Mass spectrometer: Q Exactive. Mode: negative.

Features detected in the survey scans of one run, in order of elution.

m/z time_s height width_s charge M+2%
261.062 340 1.9e5 30 - -
233.155 340 5.3e4 6 - -
191.091 342 1.3e5 6 - -
461.075 342 1.2e5 28 - -
201.041 342 9.5e4 12 - -
243.051 342 7.3e4 38 - -
254.031 342 6.4e4 15 - -
223.799 343 3.0e5 4 - -
221.801 343 2.7e5 3 - -
312.732 343 2.4e5 4 - -
190.950 343 1.7e5 12 - -
314.729 343 1.6e5 4 - -
225.797 343 1.4e5 3 - -
129.026 343 1.1e5 6 - -
188.021 343 8.7e4 36 - -
160.062 343 6.8e4 7 - -
527.053 343 6.6e4 21 - -
128.979 345 1.9e5 10 - -
136.101 345 1.3e5 51 - -
256.047 345 1.3e5 52 - -
228.000 345 6.0e4 6 - -
316.727 345 5.0e4 10 - -
376.070 346 1.6e5 5 - -
426.071 346 8.0e4 4 - -
407.077 346 7.3e4 4 - -
422.076 346 5.6e4 4 - -
479.068 346 1.2e5 13 - -
313.018 346 8.0e4 7 - -
157.087 346 6.5e4 9 - -
341.014 346 5.9e4 10 - -
297.023 346 5.3e4 3 - -
394.104 346 5.0e4 7 - -
220.047 348 4.4e5 77 - -
384.098 348 1.0e5 27 - -
160.025 348 8.6e4 60 - -
397.063 348 6.9e4 24 - -
424.099 349 2.9e5 22 - -
129.014 349 4.1e5 9 - -
129.015 349 3.5e5 9 - -
321.064 349 1.9e5 22 - -
